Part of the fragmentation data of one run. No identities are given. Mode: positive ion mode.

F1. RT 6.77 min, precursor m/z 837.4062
837.4620 100

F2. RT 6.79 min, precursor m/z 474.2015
153.1318 25
162.1203 29
195.9244 26
237.1534 22
262.1462 22
280.9760 37
284.1303 22
351.7945 25
352.0827 25
392.0851 25
392.1986 34
393.1395 52
394.1100 53
396.1106 100

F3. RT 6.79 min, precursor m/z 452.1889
163.1144 21
202.0430 20
266.0449 21
321.1041 22
329.1904 23
354.8492 49
360.2834 20
365.8009 22
369.1239 33
371.1635 100
371.7233 28
413.2596 74
413.2779 40
421.7044 20

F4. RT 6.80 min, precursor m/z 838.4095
158.9708 54
264.8429 80
306.0555 78
323.2774 54
504.9297 56
525.7532 66
550.6176 68
591.0466 60
608.4254 54
624.6028 56
694.1576 76
747.3732 96
807.8525 100
820.4428 80

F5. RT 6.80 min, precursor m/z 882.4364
303.1331 89
306.0062 44
438.2150 99
590.0066 54
611.2068 46
639.3878 44
660.0123 57
671.3269 61
687.3607 61
716.5690 64
736.7009 59
853.4635 76
855.4333 48
882.4385 100

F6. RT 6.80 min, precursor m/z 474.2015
250.1786 30
286.0815 30
334.8197 34
351.1275 91
351.1430 80
352.0906 32
392.0913 41
393.1156 35
393.1497 68
394.1122 43
394.1251 100
394.6554 38
395.1607 55
398.3455 41

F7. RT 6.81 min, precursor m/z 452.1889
171.1182 25
210.1908 34
222.0368 30
231.1182 46
352.8952 28
371.1552 35
372.1657 33
383.3774 26
396.1837 42
413.2643 100
414.1583 33
414.2729 46
430.6831 31
435.3248 30

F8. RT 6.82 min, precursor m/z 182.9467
151.0688 100
151.0770 96
158.9579 65
165.0514 78
165.9258 57
177.8411 46

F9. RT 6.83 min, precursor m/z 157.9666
156.0791 100

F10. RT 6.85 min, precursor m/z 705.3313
157.1084 93
238.0756 84
287.0240 70
293.1489 61
309.1465 93
382.1937 82
436.4877 59
462.9503 57
521.3015 59
549.1411 64
568.1675 59
598.4737 100
682.3148 82
687.4468 59

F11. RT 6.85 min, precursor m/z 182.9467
150.1301 60
155.0891 100
159.1157 58
165.0571 95

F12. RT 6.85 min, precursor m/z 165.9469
155.9749 100

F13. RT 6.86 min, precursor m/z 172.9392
150.0142 8
155.0648 9
157.1014 9
157.1134 9
158.0025 100
158.0766 9
159.1023 8
161.8896 9

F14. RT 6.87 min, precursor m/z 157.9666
157.0143 1
157.0493 1
157.0573 1
157.0655 1
157.0809 5
157.0991 2
157.1084 1
157.1621 1
158.0019 21
158.0959 100
158.1204 1
158.1542 35
158.1886 1

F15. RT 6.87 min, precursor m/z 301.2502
185.1124 23
187.0574 18
214.1289 18
218.8665 44
221.8646 20
262.8602 80
263.0838 22
263.1192 41
263.1342 100
263.1611 26
263.2265 20
265.2389 19
284.2955 23
286.1594 19

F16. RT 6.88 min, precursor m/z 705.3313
400.1982 7
401.3177 6
448.0677 4
502.3470 7
540.4764 8
606.0099 5
629.2341 5
643.8906 5
656.4025 26
656.4208 100
656.4518 11
657.4094 15
657.4395 5
669.3968 6

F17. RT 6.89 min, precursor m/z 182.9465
159.1230 47
161.9926 45
165.0527 70
166.9844 68
168.0858 100

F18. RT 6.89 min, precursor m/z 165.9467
155.9735 100

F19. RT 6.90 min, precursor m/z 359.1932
203.0744 100
297.2974 86
297.3106 90

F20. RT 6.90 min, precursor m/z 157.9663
152.1747 100
156.0367 66

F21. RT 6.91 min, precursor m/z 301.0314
170.8704 50
172.8537 57
190.8692 61
212.2274 81
216.8666 65
217.8572 98
243.3054 68
250.1141 52
257.2191 51
259.1762 55
260.9457 53
262.1438 81
269.1205 52
269.1339 100

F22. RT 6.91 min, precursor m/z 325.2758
215.8876 17
226.2173 15
243.8706 13
243.8861 93
245.8804 30
245.8913 13
265.0864 12
284.0962 26
285.0993 100
285.1165 17
285.1677 16
307.1775 15
307.1900 39
310.3060 33

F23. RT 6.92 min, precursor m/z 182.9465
153.0085 47
158.9682 51
161.0892 64
163.1052 100
164.0976 47
165.0880 49
170.1945 57

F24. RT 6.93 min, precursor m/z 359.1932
221.1176 24
241.2223 31
281.1434 34
296.2975 41
297.2981 100

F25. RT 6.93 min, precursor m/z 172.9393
153.0827 16
155.0925 16
157.9948 63
158.0053 100
159.1033 43
160.0982 33
164.8053 16

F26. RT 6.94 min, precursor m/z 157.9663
157.0271 1
157.0604 3
157.0869 2
157.0997 6
157.1373 1
158.0026 19
158.0274 1
158.0954 100
158.1175 2
158.1254 4
158.1543 24

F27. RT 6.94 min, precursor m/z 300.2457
161.1303 79
179.0830 79
212.0769 87
217.8884 55
225.0655 73
245.0855 68
258.2161 59
258.8849 55
259.2058 63
261.0824 56
262.8664 61
269.1259 70
282.2808 100
283.2855 86

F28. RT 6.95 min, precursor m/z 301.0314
159.1160 52
181.1222 60
187.0168 48
203.9167 50
216.0515 98
217.8595 67
218.8895 63
218.9379 100
233.8562 72
242.9236 55
255.1933 57
260.1498 52
262.8633 50
263.1250 63

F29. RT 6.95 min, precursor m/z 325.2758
215.8893 18
226.2186 10
241.8842 11
243.8739 16
243.8868 65
244.8835 12
245.8797 34
246.8672 8
285.1013 100
285.1847 9
286.1075 16
287.3167 10
307.1915 26
310.3148 21

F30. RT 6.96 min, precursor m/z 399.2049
159.0815 18
173.0954 92
196.0875 18
201.1268 57
211.1121 33
212.1192 18
229.1222 86
281.2448 16
283.2545 35
283.2658 100
296.2950 49
297.3001 17
381.2444 36
382.2439 14

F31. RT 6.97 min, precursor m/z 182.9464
154.0822 86
155.0788 88
166.0676 88
167.1367 77
175.7913 77
178.9943 100

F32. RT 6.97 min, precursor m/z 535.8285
256.1014 55
265.1788 53
281.0469 66
282.3137 65
304.6828 100
316.1389 86
332.6921 53
362.8954 53
374.7688 50
391.1616 60
405.2722 89
414.8105 69
424.7655 94
520.3288 58

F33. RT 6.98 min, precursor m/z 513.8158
254.9063 30
277.9178 39
305.1270 30
331.3247 30
381.7967 30
390.7637 37
399.2492 30
401.7445 100
431.1538 33
434.1308 31
470.7500 28
474.3826 30
497.3506 37
512.2723 38

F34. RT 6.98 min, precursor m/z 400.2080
281.2473 5
281.2599 3
282.2765 3
283.2628 100
284.2570 7
284.2697 14
296.2962 22
297.3012 13
319.0383 3
359.2257 3

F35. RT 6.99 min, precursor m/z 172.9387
154.9935 11
157.0886 11
157.9992 98
158.0105 100
159.1046 32
160.1153 13

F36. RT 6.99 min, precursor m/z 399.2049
230.1353 4
281.2402 4
282.2747 6
282.2888 6
283.2607 100
283.2719 37
284.2662 15
296.2968 48
297.3012 12
309.7856 3
310.8024 3
357.1450 4
359.1254 10
361.2097 3

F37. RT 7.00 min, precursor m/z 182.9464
151.0705 100
153.0880 50
154.2018 59
165.0591 57
165.9843 75
167.9597 45
169.0856 59

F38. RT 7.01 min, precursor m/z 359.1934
157.1103 68
296.0488 74
297.2958 100
321.1290 89

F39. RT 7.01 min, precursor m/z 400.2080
271.0759 4
281.2537 11
283.2644 100
284.2701 15
296.2952 22
359.2268 3

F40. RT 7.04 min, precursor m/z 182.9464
150.0844 47
151.9812 51
152.0394 37
155.0699 42
161.0787 47
162.0493 40
164.1516 100
166.0655 37
166.9805 37

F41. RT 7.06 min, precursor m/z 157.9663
157.0388 1
157.0689 2
157.0858 2
157.1031 4
157.1768 1
157.8004 1
158.0016 12
158.0954 100
158.1540 21
158.1843 1
158.2072 1

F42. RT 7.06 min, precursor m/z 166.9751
155.9759 100

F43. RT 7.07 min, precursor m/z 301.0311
173.0205 45
193.1211 65
217.8659 63
252.7458 72
257.2355 66
259.1417 82
261.1455 68
261.9985 81
262.8469 100
264.2574 45
267.1920 58
268.3188 55
284.1399 50
284.2976 90

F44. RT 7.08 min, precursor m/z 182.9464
149.9869 32
150.1378 35
151.0706 87
154.8458 45
164.0696 37
165.9758 65
168.0856 63
171.1039 33
175.1107 100

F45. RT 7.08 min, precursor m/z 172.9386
155.0733 12
156.0368 14
157.9980 100
158.0077 15
158.0941 29
159.1058 47
160.1024 14

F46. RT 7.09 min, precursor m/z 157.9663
152.9849 95
155.1743 100

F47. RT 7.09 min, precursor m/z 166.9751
155.9734 100

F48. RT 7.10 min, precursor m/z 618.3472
236.2181 100
249.1944 40
283.0103 67
299.0709 49
336.2383 46
337.3569 40
397.2237 61
481.2568 44
483.2982 51
503.3434 47
503.5095 53
509.8909 49
523.0824 43
575.3514 43

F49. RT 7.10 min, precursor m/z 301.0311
172.8703 82
201.1605 61
217.8661 100
219.8882 45
230.9183 42
238.1357 53
240.2267 39
245.1901 39
259.0532 44
260.9552 55
261.1568 40
261.8322 47
263.8643 45
282.2804 67

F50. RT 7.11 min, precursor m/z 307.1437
184.8860 100
225.9080 17

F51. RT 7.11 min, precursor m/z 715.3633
177.0929 19
192.1129 17
273.1449 100
274.1533 55
274.1697 30
302.1513 73
302.1684 18
303.1494 12
339.2001 14
353.2068 16
355.1862 94
382.2112 84
383.2054 19
383.2169 46

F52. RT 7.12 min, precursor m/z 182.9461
150.1188 35
150.1378 24
151.0725 100
153.1266 24
156.0904 27
157.1219 23
159.0224 23
164.0587 28
165.9823 22

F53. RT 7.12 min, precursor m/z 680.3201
155.0871 42
169.0891 100
209.0453 48
239.0613 70
256.2612 56
285.1040 54
355.1442 57
456.4185 58
502.8220 42
537.3398 46
579.3237 49
621.3007 39
635.3358 62
644.8596 51

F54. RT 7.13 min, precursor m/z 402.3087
282.2821 7
283.2637 100
284.2670 15

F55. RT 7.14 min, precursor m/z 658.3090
155.0925 67
262.2552 100
273.1114 49
307.0245 51
358.2422 72
358.7491 67
388.2085 54
399.2291 71
447.3441 49
498.2673 61
530.4092 64
596.7735 52
599.3187 54
603.2126 54

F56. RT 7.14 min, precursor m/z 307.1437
184.8845 16
225.9118 8
246.1017 8
247.1122 27
248.1140 7
273.0959 8
274.0988 13
275.1078 100
276.1062 20
276.1199 7
291.0968 7
291.1087 14
292.1082 40
293.1110 9

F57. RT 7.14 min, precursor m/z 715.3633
184.0802 31
254.1891 29
273.1391 31
273.1535 40
289.1443 36
355.1904 76
382.2032 63
447.2440 31
447.2814 41
448.2528 41
501.3097 39
561.3137 47
562.3300 100
656.3928 37

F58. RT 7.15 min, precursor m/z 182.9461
154.9665 72
159.0920 58
166.9700 100
167.1097 70

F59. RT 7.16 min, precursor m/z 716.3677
273.1552 46
274.1769 58
289.1310 40
330.1914 44
355.1934 48
447.2618 51
447.2814 81
448.2473 42
448.2646 37
561.3446 100
562.3321 56
563.3223 47
619.9026 40
656.4617 40

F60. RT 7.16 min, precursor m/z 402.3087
283.2634 100
284.2668 17

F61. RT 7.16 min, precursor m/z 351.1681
154.1027 25
156.8953 29
175.1333 32
254.8605 40
254.8727 100
270.2406 27
270.8870 31
272.8784 98
295.9119 39
311.1239 38
311.1465 23
312.1374 29
313.0684 22
332.2670 33

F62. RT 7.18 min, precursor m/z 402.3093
283.2632 100
284.2664 18

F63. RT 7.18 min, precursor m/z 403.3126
283.2635 100
284.2669 22

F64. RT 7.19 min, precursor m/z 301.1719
169.1023 27
171.1233 26
173.1301 44
179.1026 25
199.1475 28
212.2374 33
223.1533 39
227.1347 34
239.1819 31
241.1883 25
260.1987 23
265.1923 69
282.2832 39
283.2042 100

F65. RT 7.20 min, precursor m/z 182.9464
151.0748 100
155.0815 65
159.1219 99
166.0289 43
167.0131 46
168.0834 46

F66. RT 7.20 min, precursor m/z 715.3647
191.0988 42
198.2330 34
248.1482 37
273.1393 68
273.1523 45
274.1598 47
339.1949 27
407.2169 100
408.2260 27
419.2445 31
561.3149 58
584.3087 27
656.4232 43
696.4330 30

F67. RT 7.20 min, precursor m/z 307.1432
184.8836 100
185.8914 9
185.9944 7
215.1827 6
218.9072 6
225.9070 16
225.9167 14
226.9098 9
227.9096 9
247.0857 6
249.0932 6
268.0843 6
293.2167 8
307.1445 8

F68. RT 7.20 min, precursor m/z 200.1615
156.9727 5
158.0024 100
158.9600 28
158.9944 4
159.9663 4
161.0719 3
184.9848 3

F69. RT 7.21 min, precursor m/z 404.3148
283.2640 29
284.2671 100
285.2753 6

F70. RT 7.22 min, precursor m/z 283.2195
172.8685 26
173.0109 20
197.0955 18
201.8628 24
213.8867 59
213.9004 36
241.8850 100
242.0901 17
242.8885 30
243.0680 22
243.8790 18
243.8926 42
244.9948 60
250.2616 18

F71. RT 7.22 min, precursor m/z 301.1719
182.1187 62
183.1081 61
193.0690 62
205.1230 100
211.2134 66
212.2349 64
220.1339 79
260.1727 57
262.0617 62
263.0517 62
265.1870 62
268.1758 67
283.2073 79
285.2167 61

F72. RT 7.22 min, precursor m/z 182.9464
151.0733 100
165.1313 41
166.0566 36

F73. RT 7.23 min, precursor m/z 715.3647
287.1645 23
289.1416 100
293.1458 15
343.1424 20
447.2625 15
501.3002 17
501.3183 17
561.2947 16
561.3322 88
562.3027 13
562.3380 52
623.3277 13
623.3521 17
655.3996 25

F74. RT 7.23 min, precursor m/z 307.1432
154.9791 6
163.1126 7
184.8847 100
185.8823 11
186.8823 7
187.9375 6
225.9139 58
226.9032 10
226.9138 9
227.0219 8
229.1979 8
268.2297 8
268.9095 7
293.2120 9

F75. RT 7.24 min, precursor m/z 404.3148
179.1116 6
237.1336 3
256.1556 4
283.2655 31
284.2669 100
284.2882 8
285.2706 6
325.1979 4

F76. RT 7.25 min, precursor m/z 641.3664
151.0713 33
157.1011 40
163.1117 25
165.0917 31
169.1029 30
185.1383 25
203.1442 100
207.1376 25
209.1313 24
221.1555 100
223.1465 42
263.1825 36
549.3640 79
550.3824 30

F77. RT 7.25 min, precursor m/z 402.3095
283.2629 100
284.2671 14
296.2916 3
297.3006 5
298.3024 15

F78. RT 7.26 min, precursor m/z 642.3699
151.0745 33
157.0965 41
171.1145 34
183.1192 49
185.1297 34
195.1139 34
203.1444 73
209.1310 47
215.1445 37
221.1399 34
221.1553 100
263.1783 32
277.1992 38
323.2031 32

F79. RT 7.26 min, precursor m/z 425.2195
169.0406 5
172.0132 7
296.0244 8
307.2609 6
309.2758 100
309.2875 43
310.2907 8
322.3175 8
324.3121 10
324.3284 31
325.3304 9
343.1288 22
385.1554 9
410.2878 5

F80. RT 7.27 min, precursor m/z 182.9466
151.0750 56
155.0842 100
166.9788 52
168.0907 52
179.9873 71

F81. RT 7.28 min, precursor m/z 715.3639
192.1061 14
248.1333 10
273.1507 100
330.1771 16
407.2108 25
407.2254 28
408.2173 14
447.2534 9
520.3055 8
546.9820 8
547.9761 8
560.3350 12
622.9918 11
655.4030 10

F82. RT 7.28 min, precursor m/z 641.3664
151.0743 29
157.1005 38
165.0932 59
171.1135 33
183.1177 32
185.1305 29
203.1441 67
207.1398 33
209.1302 29
215.1430 45
221.1513 100
223.1472 41
263.1832 31
549.3642 31

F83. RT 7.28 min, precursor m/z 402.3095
283.2632 100
284.2672 21

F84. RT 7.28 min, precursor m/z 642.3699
157.1014 60
159.1180 79
165.0934 43
171.1200 38
203.1383 39
203.1477 76
209.1308 43
215.1459 90
221.1494 40
223.1515 57
225.1613 40
235.1467 44
251.1779 52
549.3605 100

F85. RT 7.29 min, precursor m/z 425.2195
309.2788 100
310.2889 8
324.3243 13
343.1319 25
344.1373 4

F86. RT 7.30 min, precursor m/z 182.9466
151.0765 100
162.1162 89
166.9876 78
167.0859 61

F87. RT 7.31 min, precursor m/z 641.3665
159.1183 46
165.0850 46
171.1168 57
173.1333 36
175.0425 36
185.1319 35
203.1445 100
209.1320 57
215.1382 45
221.1551 86
225.1277 38
300.1991 47
323.2025 42
549.3585 89

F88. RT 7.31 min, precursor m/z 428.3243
309.2791 100
310.2822 16
311.2922 5

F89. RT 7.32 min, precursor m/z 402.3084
283.2636 100
284.2676 16

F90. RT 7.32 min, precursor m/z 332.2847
187.0111 23
215.1358 24
240.2687 70
240.2795 59
249.8385 28
249.8787 24
272.1046 21
276.1525 27
291.1895 48
291.8604 21
296.3183 38
296.3392 100
297.3375 27
313.3307 22

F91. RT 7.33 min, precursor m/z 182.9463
157.1332 78
165.0612 100

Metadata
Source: Zostera marina
This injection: method: UPLC-QTOF DDA MS/MS, 1 uL injection; material: leaf; extract: leaf surface, isopropanol dipping
Study: Zostera 171106 CDWpeak 150-1200mz
Repository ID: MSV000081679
